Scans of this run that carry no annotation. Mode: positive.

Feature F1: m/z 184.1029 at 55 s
        Mass        Abund
    184.1032          999
    166.1232          182
    169.0635          105
    138.0920          101
     98.0606           86
    178.9698           85
    149.0967           68
     87.0442           67
     84.0525           67

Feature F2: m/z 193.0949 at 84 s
        Mass        Abund
    193.0965          999
    105.0701          107
    147.0806           97
    119.0858           96
    161.0596           86
    188.9236           85
    151.0752           82
     84.9602           72
    133.0648           65
    133.1019           57

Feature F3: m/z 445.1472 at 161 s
        Mass        Abund
    445.1475          999
    415.1358          135
    248.0656           95
     86.0966           86
     72.0815           48
     73.0288           36
    151.0392           35
    249.0742           34

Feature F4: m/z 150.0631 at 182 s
        Mass        Abund
    150.0630          999
    106.0367          679
    105.0334          200
     96.0524           16
     95.0490            9

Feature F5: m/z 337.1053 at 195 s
        Mass        Abund
    337.1052          999
    319.1905           31
    107.0853           24
    125.0965           23
    301.1803           21
    123.0803           19
    163.0764           19
    277.1400           17
    319.1544           16
     93.0697           16

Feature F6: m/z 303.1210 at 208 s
        Mass        Abund
    303.1207          999
    137.1072          129
    151.0392          113
    271.1473          101
    105.0336           85
    163.1237           84
    187.0370           81
    159.1171           64
     89.0235           58
    107.0854           54

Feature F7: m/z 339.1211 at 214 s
        Mass        Abund
    339.1204          999
    303.1588           66
    303.1956           59
    321.1709           47
     95.0855           47
     81.0701           47
     93.0702           44
     95.0491           41
    155.1068           39
    127.1117           38

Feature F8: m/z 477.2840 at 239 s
        Mass        Abund
    477.2816          999
    233.0764          183
    125.0960          144
    149.0598          127
    107.0858          109
     95.0858           82
    459.2752           67
    165.0912           65
    289.1047           64
    399.8268           61

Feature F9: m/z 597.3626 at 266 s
        Mass        Abund
    597.3682          999
    211.0941          145
    409.1827          135
    125.0958          107
    227.1287           91
    353.2309           86
    439.2287           86
    213.1122           83
    423.1969           80
    255.9942           59

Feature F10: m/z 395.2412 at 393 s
        Mass        Abund
    395.2409          999
     81.0702          127
     57.0704          102
    159.1172           86
     95.0856           85
    109.1011           79
    133.1015           70
    137.1330           69
    145.1021           68
    107.0855           64

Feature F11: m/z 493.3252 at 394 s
        Mass        Abund
    493.3290          999
     89.0599          141
    475.3170          139
     71.0859          129
    207.0990          122
    205.0262          122
    149.8261           82
    377.4550           70
     74.0206           61
     53.9239           52

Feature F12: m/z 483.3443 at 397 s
        Mass        Abund
    483.3419          999
     89.0600          171
    465.3327          155
     59.0496          140
     95.0859          125
    133.0858          105
     57.0704           90
    447.3610           84
    177.1130           81
    331.0572           73

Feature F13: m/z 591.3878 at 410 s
        Mass        Abund
    591.3896          999
     59.0497          144
     89.0599          109
    133.0860           84
    187.8832           56
    323.0210           51

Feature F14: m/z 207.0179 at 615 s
        Mass        Abund
    115.9642          999
    133.9748          439
    184.0018          174
    165.9912           85
    156.9909           71
    116.9720           54
    138.9803           20
    142.9752           19
    207.0178           14
    102.9565           11

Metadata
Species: Homo sapiens
Instrument: Q Exactive
Run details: clinical group: Staphylococcus aureus device infection; time: day 2; method: C18 reverse phase, positive ESI, Q Exactive; material: saliva swab; extract: methanol-water (4:1); treatment: bacteriophage therapy with antibiotics
Title: Bacteriophage
